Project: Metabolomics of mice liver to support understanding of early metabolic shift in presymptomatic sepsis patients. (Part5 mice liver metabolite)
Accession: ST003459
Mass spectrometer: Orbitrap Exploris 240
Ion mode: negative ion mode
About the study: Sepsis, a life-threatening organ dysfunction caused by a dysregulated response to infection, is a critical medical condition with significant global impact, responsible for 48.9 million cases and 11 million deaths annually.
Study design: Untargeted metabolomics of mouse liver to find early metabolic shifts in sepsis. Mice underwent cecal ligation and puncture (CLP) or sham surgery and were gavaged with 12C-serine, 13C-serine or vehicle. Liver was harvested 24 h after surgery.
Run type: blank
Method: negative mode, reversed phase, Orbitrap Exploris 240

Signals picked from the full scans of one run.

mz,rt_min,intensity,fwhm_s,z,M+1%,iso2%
173.926,1.53,1.3e5,6,-,-,-
133.907,1.53,1.2e5,19,-,-,-
119.908,1.53,1.2e5,3,-,-,-
123.878,1.53,1.0e5,18,-,-,-
235.926,1.55,4.9e6,4,1,5,2
225.897,1.55,3.8e6,154,1,3,32
145.931,1.55,3.6e6,7,1,2,1
135.902,1.55,2.7e6,26,1,3,32
207.931,1.55,9.6e5,192,-,-,-
233.931,1.55,2.9e5,6,1,3,-
163.941,1.55,2.6e5,189,-,-,-
223.902,1.55,2.3e5,35,-,-,-
143.935,1.55,2.3e5,4,-,-,-
248.904,1.55,2.1e5,7,-,-,-
123.902,1.55,2.1e5,13,-,-,-
352.853,1.55,1.6e5,4,-,-,-
656.715,1.55,1.6e5,14,1,26,-
303.914,1.55,1.6e5,7,-,-,-
465.787,1.55,1.5e5,51,-,-,-
252.916,1.55,1.3e5,9,-,-,-
162.893,1.55,1.2e5,4,-,-,-
463.794,1.55,1.2e5,12,1,18,-
91.912,1.55,1.2e5,209,-,-,-
315.864,1.55,1.1e5,7,1,19,-
461.795,1.55,1.1e5,4,1,35,-
238.875,1.56,2.0e5,153,-,-,-
293.885,1.56,1.5e5,35,-,-,-
133.907,1.61,1.1e5,7,-,-,-
102.949,1.64,3.0e5,6,-,-,-
102.949,1.67,2.9e5,10,-,-,-
125.873,1.76,1.8e6,27,-,-,-
127.870,1.76,1.1e6,24,-,-,-
133.907,1.78,1.3e5,6,-,-,-
68.996,1.85,4.1e5,3,-,-,-
133.907,1.86,1.2e5,7,-,-,-
68.996,1.91,4.2e5,5,-,-,-
102.949,1.93,2.7e5,13,-,-,-
125.873,1.98,1.6e6,10,-,-,-
127.870,1.98,1.2e6,13,-,-,-
205.840,1.98,6.9e5,154,1,3,98
161.850,1.98,2.7e5,154,-,-,-
209.834,1.98,2.3e5,154,-,-,-
163.847,1.99,2.7e5,154,-,-,-
197.808,1.99,1.2e5,25,-,-,-
145.931,2.12,1.4e6,6,-,-,-
125.873,2.13,1.6e6,7,-,-,-
102.949,2.19,2.7e5,10,-,-,-
100.934,2.21,2.5e5,19,-,-,-
199.899,2.21,2.2e5,176,-,-,-
100.934,2.30,2.7e5,5,-,-,-
187.874,2.30,2.4e5,156,-,-,-
102.949,2.38,2.9e5,21,-,-,-
134.865,2.38,2.2e5,6,-,-,-
127.870,2.41,1.1e6,48,-,-,-
133.907,2.41,1.1e5,43,-,-,-
143.884,2.41,1.1e5,154,-,-,-
68.996,2.48,3.6e5,24,-,-,-
145.931,2.53,1.7e6,41,-,-,-
136.863,2.60,1.1e5,5,-,-,-
265.890,2.69,1.1e5,154,-,-,-
125.873,2.70,1.8e6,56,-,-,-
100.934,2.70,3.4e5,5,-,-,-
189.871,2.70,1.6e5,154,-,-,-
133.907,2.70,1.2e5,8,-,-,-
123.902,2.85,1.8e5,17,-,-,-
127.870,2.87,1.2e6,15,-,-,-
100.934,2.87,5.0e5,3,-,-,-
145.931,2.91,1.7e6,15,-,-,-
102.949,2.91,3.1e5,35,-,-,-
197.902,2.94,6.3e5,178,-,-,-
137.899,2.94,6.1e5,56,-,-,-
133.907,2.94,1.3e5,20,-,-,-
68.996,2.98,3.6e5,33,-,-,-
123.902,3.07,1.6e5,4,-,-,-
145.931,3.10,1.7e6,11,-,-,-
153.913,3.10,1.7e5,173,-,-,-
215.868,3.11,2.2e6,155,-,-,-
125.873,3.11,1.8e6,14,-,-,-
217.866,3.11,1.4e6,156,-,-,-
127.870,3.11,1.1e6,11,1,3,17
137.899,3.11,6.3e5,11,-,-,-
213.873,3.11,1.4e5,154,-,-,-
123.878,3.11,1.1e5,137,-,-,-
219.863,3.13,2.4e5,156,-,-,-
100.934,3.20,8.5e5,3,-,-,-
129.936,3.20,5.1e5,3,-,-,-
116.929,3.20,3.3e5,119,-,-,-
144.923,3.20,2.3e5,3,-,-,-
173.926,3.20,2.2e5,5,-,-,-
85.947,3.20,1.5e5,5,-,-,-
119.907,3.20,1.4e5,3,-,-,-
68.996,3.23,3.5e5,30,-,-,-
123.902,3.25,1.7e5,17,-,-,-
133.907,3.25,1.3e5,10,-,-,-
137.899,3.29,5.3e5,3,-,-,-
145.931,3.30,1.6e6,3,-,-,-
102.949,3.31,2.9e5,13,-,-,-
133.907,3.32,1.2e5,25,-,-,-
127.870,3.37,1.0e6,5,-,-,-
145.931,3.44,1.7e6,16,-,-,-
123.902,3.45,1.7e5,5,-,-,-
102.949,3.51,2.9e5,4,-,-,-
125.873,3.54,1.7e6,41,-,-,-
127.870,3.54,1.1e6,36,-,-,-
145.931,3.66,1.6e6,11,-,-,-
68.996,3.72,3.5e5,21,-,-,-
133.907,3.91,1.1e5,13,-,-,-
133.907,3.99,1.2e5,9,-,-,-
145.931,4.01,2.2e6,13,-,-,-
102.949,4.01,3.0e5,28,-,-,-
285.073,4.02,1.2e6,4,-,-,-
275.044,4.02,3.1e5,4,-,-,-
353.060,4.02,2.2e5,5,1,13,-
331.078,4.02,1.9e5,4,1,10,-
241.083,4.02,1.8e5,4,-,-,-
444.011,4.02,1.5e5,5,1,23,-
399.065,4.02,1.4e5,5,1,12,-
606.944,4.02,1.3e5,5,1,23,14
68.996,4.04,5.9e5,27,-,-,-
380.224,4.04,4.7e5,4,1,19,-
426.230,4.04,3.2e5,4,1,15,-
286.081,4.04,2.4e5,5,1,8,11
494.217,4.04,1.7e5,4,1,18,-
379.218,4.04,1.4e5,3,-,-,-
265.015,4.04,1.0e5,5,-,-,-
162.839,4.05,2.3e5,6,-,-,-
160.842,4.05,2.2e5,7,-,-,-
284.066,4.05,1.7e5,4,-,-,-
126.881,4.05,1.2e5,6,-,-,-
145.931,4.06,1.9e6,4,-,-,-
116.928,4.13,2.6e5,27,-,-,-
100.934,4.14,2.1e5,8,-,-,-
511.793,4.18,1.5e5,211,-,-,-
656.715,4.18,1.5e5,25,-,-,-
145.931,4.19,2.4e6,40,-,-,-
135.902,4.19,2.2e6,218,1,1,31
116.928,4.19,2.6e5,11,-,-,-
123.902,4.19,2.0e5,58,-,-,-
133.907,4.19,1.4e5,26,-,-,-
275.919,4.19,1.1e5,16,-,-,-
303.913,4.21,1.4e5,42,-,-,-
352.853,4.22,1.1e5,41,-,-,-
102.949,4.23,3.2e5,2,-,-,-
307.856,4.23,2.0e5,89,-,-,-
248.904,4.23,1.5e5,46,-,-,-
134.865,4.30,3.2e5,16,-,-,-
102.949,4.31,3.4e5,30,-,-,-
132.868,4.32,4.2e5,16,-,-,-
136.863,4.32,1.2e5,100,-,-,-
157.872,4.33,1.8e5,82,-,-,-
155.874,4.35,3.0e5,190,-,-,-
68.996,4.42,5.6e5,3,-,-,-
125.873,4.48,1.6e6,85,-,-,-
127.870,4.48,1.1e6,85,-,-,-
68.996,4.48,5.2e5,11,-,-,-
123.902,4.48,1.7e5,152,-,-,-
293.885,4.49,1.5e5,83,-,-,-
133.907,4.54,1.2e5,4,-,-,-
100.934,4.55,1.8e5,12,-,-,-
68.996,4.70,5.1e5,6,-,-,-
133.907,4.84,1.1e5,13,-,-,-
102.949,4.93,3.1e5,14,-,-,-
229.874,4.99,2.5e5,139,-,-,-
68.996,5.00,5.5e5,21,-,-,-
205.840,5.03,7.6e5,72,-,-,-
100.934,5.03,4.4e5,4,-,-,-
163.847,5.03,2.7e5,72,-,-,-
209.834,5.03,2.3e5,74,-,-,-
119.907,5.03,1.1e5,3,-,-,-
283.856,5.03,1.1e5,50,-,-,-
221.842,5.23,1.7e5,75,-,-,-
219.845,5.28,2.6e5,76,-,-,-
207.837,5.36,7.4e5,87,-,-,-
100.934,5.36,5.6e5,4,-,-,-
129.936,5.36,3.1e5,11,1,5,-
161.850,5.36,2.7e5,71,-,-,-
167.928,5.36,1.7e5,42,-,-,-
197.808,5.36,1.7e5,38,-,-,-
144.923,5.36,1.7e5,22,-,-,-
148.879,5.36,1.4e5,90,-,-,-
119.908,5.36,1.3e5,3,-,-,-
173.926,5.36,1.3e5,22,-,-,-
85.947,5.36,1.0e5,3,-,-,-
201.889,5.42,1.3e5,41,-,-,-
195.811,5.42,1.3e5,50,-,-,-
228.846,5.42,1.3e5,71,-,-,-
326.830,5.47,1.7e5,29,-,-,-
211.918,5.48,3.4e5,42,-,-,-
213.915,5.48,1.1e5,37,-,-,-
145.931,5.52,1.9e6,19,-,-,-
296.987,5.52,2.4e5,4,-,-,-
321.001,5.52,2.1e5,3,-,-,-
386.040,5.52,2.0e5,3,-,-,-
431.037,5.52,1.6e5,4,-,-,-
444.168,5.53,6.6e6,3,1,26,5
490.174,5.53,3.8e6,3,1,24,5
317.044,5.53,2.9e6,4,-,-,-
172.122,5.53,2.0e6,3,1,8,-
617.298,5.53,1.8e6,3,1,29,-
231.932,5.53,1.5e6,4,-,-,-
68.996,5.53,1.4e6,5,-,-,-
187.942,5.53,1.3e6,4,-,-,-
318.052,5.53,1.2e6,4,1,11,5
308.024,5.53,1.0e6,3,1,9,31
558.161,5.53,9.3e5,3,1,23,6
434.139,5.53,7.8e5,3,1,44,33
443.162,5.53,7.5e5,3,-,-,-
273.055,5.53,6.7e5,3,-,-,-
571.292,5.53,6.3e5,3,-,-,-
400.178,5.53,5.8e5,3,1,19,-
475.983,5.53,5.2e5,3,1,33,-
297.995,5.53,5.0e5,3,1,8,75
512.156,5.53,4.7e5,3,1,52,-
489.167,5.53,4.2e5,3,-,-,-
461.220,5.53,4.0e5,3,-,-,-
442.173,5.53,3.8e5,3,-,-,-
363.050,5.53,3.3e5,4,1,14,-
685.285,5.53,3.3e5,3,-,-,-
488.178,5.53,2.6e5,3,-,-,-
326.060,5.53,2.3e5,3,-,-,-
263.026,5.53,2.3e5,3,-,-,-
457.146,5.53,1.8e5,3,-,-,-
480.145,5.53,1.8e5,3,-,-,-
359.055,5.53,1.6e5,3,-,-,-
390.149,5.53,1.6e5,3,-,-,-
232.932,5.53,1.6e5,4,-,-,-
315.049,5.53,1.6e5,3,-,-,-
376.011,5.53,1.5e5,3,-,-,-
298.984,5.53,1.4e5,4,-,-,-
331.030,5.53,1.4e5,3,-,-,-
255.044,5.53,1.3e5,3,-,-,-
548.133,5.53,1.3e5,3,1,25,30
154.089,5.53,1.3e5,3,-,-,-
188.941,5.53,1.2e5,4,-,-,-
240.109,5.53,1.1e5,3,-,-,-
461.158,5.53,1.1e5,3,-,-,-
171.116,5.53,1.0e5,3,-,-,-
335.043,5.53,1.0e5,3,-,-,-
305.989,5.53,1.0e5,3,-,-,-
307.016,5.54,5.9e5,4,-,-,-
385.032,5.54,2.8e5,4,-,-,-
316.038,5.54,2.0e5,3,-,-,-
309.013,5.54,1.8e5,3,-,-,-
463.983,5.54,1.7e5,4,1,14,29
557.154,5.54,1.3e5,3,-,-,-
638.916,5.54,1.3e5,4,1,27,-
349.868,5.54,1.1e5,6,1,20,-
126.881,5.55,3.2e5,7,-,-,-
239.903,5.55,1.8e5,177,-,-,-
375.003,5.55,1.1e5,5,-,-,-
160.842,5.56,5.6e5,8,-,-,-
162.839,5.56,5.2e5,8,-,-,-
170.871,5.56,3.3e5,111,-,-,-
128.878,5.56,2.2e5,4,-,-,-
164.836,5.56,1.7e5,8,-,-,-
187.861,5.56,1.7e5,5,-,-,-
170.833,5.56,1.7e5,78,-,-,-
197.890,5.56,1.3e5,5,-,-,-
189.858,5.56,1.2e5,4,-,-,-
256.955,5.56,1.1e5,16,-,-,-
221.842,5.58,1.9e5,78,-,-,-
215.869,5.61,1.8e6,84,-,-,-
217.866,5.61,1.1e6,85,-,-,-
227.894,5.61,5.8e5,104,1,4,-
100.934,5.61,5.1e5,4,-,-,-
133.907,5.61,1.2e5,14,-,-,-
656.715,5.65,1.2e5,8,-,-,-
225.897,5.67,1.8e6,104,-,-,-
197.902,5.67,2.5e5,40,-,-,-
219.845,5.70,2.9e5,82,-,-,-
257.819,5.70,1.0e5,54,-,-,-
127.870,5.73,1.0e6,60,-,-,-
207.837,5.73,7.7e5,80,-,-,-
205.840,5.73,7.1e5,80,-,-,-
219.863,5.73,1.9e5,85,-,-,-
197.808,5.73,1.6e5,57,-,-,-
195.811,5.73,1.2e5,66,-,-,-
187.873,5.75,1.4e5,71,-,-,-
145.931,5.96,1.4e6,47,-,-,-
68.996,5.97,7.4e5,4,-,-,-
213.873,6.11,1.1e5,85,-,-,-
229.874,6.16,2.7e5,86,-,-,-
172.830,6.19,1.0e5,76,-,-,-
168.836,6.26,1.1e5,84,-,-,-
100.934,6.27,5.8e5,4,-,-,-
123.878,6.27,1.1e5,49,-,-,-
125.873,6.28,1.6e6,60,-,-,-
163.847,6.28,3.0e5,78,-,-,-
161.850,6.28,3.0e5,80,-,-,-
209.834,6.28,2.6e5,80,-,-,-
129.867,6.28,1.7e5,84,-,-,-
293.885,6.28,1.1e5,63,-,-,-
301.914,6.31,1.2e5,4,-,-,-
100.934,6.45,1.1e6,4,-,-,-
101.934,6.45,1.2e5,3,-,-,-
130.944,6.45,1.2e5,18,-,-,-
133.907,6.46,1.0e5,91,-,-,-
100.934,6.56,5.7e5,6,-,-,-
148.879,6.58,2.2e5,103,-,-,-
145.931,6.64,1.1e6,7,-,-,-
100.934,6.67,7.7e5,4,-,-,-
123.878,6.67,1.1e5,31,-,-,-
203.886,6.68,1.6e5,58,-,-,-
230.843,6.68,1.2e5,63,-,-,-
224.895,6.70,2.0e5,71,-,-,-
238.875,6.72,2.1e5,103,-,-,-
201.889,6.76,3.0e5,91,-,-,-
228.846,6.76,1.9e5,58,-,-,-
233.861,6.76,1.4e5,67,-,-,-
125.873,6.81,1.4e6,20,-,-,-
100.934,6.81,8.5e5,8,-,-,-
169.925,6.81,1.2e5,87,-,-,-
186.114,6.84,3.8e5,3,1,8,-
100.934,6.87,1.6e6,3,-,-,-
119.908,6.87,3.1e5,3,-,-,-
142.914,6.87,1.8e5,3,-,-,-
157.899,6.87,1.4e5,72,-,-,-
163.897,6.87,1.3e5,3,-,-,-
279.905,6.87,1.3e5,46,-,-,-
186.904,6.87,1.3e5,3,-,-,-
115.921,6.87,1.2e5,3,-,-,-
134.895,6.87,1.1e5,3,-,-,-
172.868,6.89,2.1e5,99,-,-,-
193.877,6.89,2.1e5,40,-,-,-
149.887,6.89,1.7e5,38,-,-,-
183.848,6.90,2.9e5,48,-,-,-
185.845,6.90,1.9e5,35,-,-,-
289.141,6.91,1.4e5,3,-,-,-
243.890,6.92,1.8e5,59,-,-,-
384.175,6.96,1.2e5,3,-,-,-
171.066,7.00,1.2e5,3,-,-,-
173.082,7.02,3.1e5,3,-,-,-
244.985,7.02,2.4e5,4,-,-,-
248.904,7.04,1.4e5,107,-,-,-
153.900,7.04,1.2e5,90,-,-,-
230.986,7.10,1.1e5,2,-,-,-
100.934,7.11,9.9e5,17,-,-,-
213.915,7.11,2.0e5,98,-,-,-
234.924,7.11,1.8e5,45,-,-,-
211.918,7.12,6.3e5,94,-,-,-
167.928,7.12,3.3e5,95,-,-,-
239.093,7.19,1.6e5,3,-,-,-
197.963,7.22,1.2e5,107,-,-,-
138.020,7.24,9.3e5,3,1,6,-
298.943,7.24,5.0e5,3,-,-,-
211.098,7.24,1.2e5,4,-,-,-
183.005,7.25,1.5e5,3,-,-,-
68.996,7.26,1.4e6,76,-,-,-
100.934,7.26,1.2e6,6,-,-,-
309.963,7.28,1.5e5,3,-,-,-
299.934,7.28,1.0e5,3,-,-,-
187.098,7.29,2.4e6,3,1,9,-
339.956,7.29,1.3e5,3,-,-,-
223.028,7.30,1.0e5,3,-,-,-
171.103,7.33,6.8e5,3,1,10,-
348.051,7.33,1.9e5,3,-,-,-
338.023,7.33,1.3e5,3,-,-,-
100.934,7.34,1.1e6,5,-,-,-
214.145,7.36,2.1e5,3,-,-,-
412.207,7.39,1.5e6,3,1,19,-
361.209,7.39,1.0e6,3,1,17,-
344.219,7.39,9.6e5,3,1,15,-
298.214,7.39,6.7e5,3,1,17,-
334.190,7.39,5.7e5,3,1,18,34
253.192,7.39,4.0e5,3,1,10,-
357.196,7.39,1.3e5,3,-,-,-
236.096,7.40,2.8e5,3,-,-,-
255.062,7.40,1.0e5,3,-,-,-
287.198,7.41,2.8e5,3,-,-,-
223.028,7.41,1.8e5,3,-,-,-
185.082,7.42,1.0e5,4,-,-,-
100.934,7.44,1.3e6,9,-,-,-
309.102,7.44,3.2e5,3,-,-,-
299.027,7.46,2.4e5,3,-,-,-
201.113,7.50,3.7e5,3,-,-,-
165.979,7.50,2.2e5,3,-,-,-
100.934,7.54,8.3e5,3,-,-,-
185.118,7.54,1.1e5,3,-,-,-
228.161,7.56,2.6e5,3,-,-,-
250.976,7.59,3.1e5,3,-,-,-
134.987,7.59,1.7e5,3,-,-,-
345.155,7.60,1.1e5,3,-,-,-
100.934,7.61,1.8e6,5,-,-,-
309.101,7.63,2.8e5,4,1,14,-
462.877,7.66,1.0e5,42,-,-,-
100.934,7.68,1.7e6,5,-,-,-
299.198,7.68,2.6e5,3,1,18,-
215.129,7.69,3.7e5,3,-,-,-
431.229,7.69,1.8e5,3,1,34,-
329.086,7.70,1.1e5,3,-,-,-
199.134,7.72,1.5e5,3,-,-,-
242.176,7.73,2.0e6,3,1,13,-
68.996,7.73,1.6e6,75,-,-,-
387.099,7.73,1.8e5,3,-,-,-
316.948,7.73,1.1e5,89,-,-,-
297.047,7.73,1.0e5,4,-,-,-
413.975,7.74,2.0e5,3,1,27,-
281.027,7.74,1.3e5,3,-,-,-
416.208,7.75,1.1e5,3,-,-,-
100.934,7.78,2.1e6,5,-,-,-
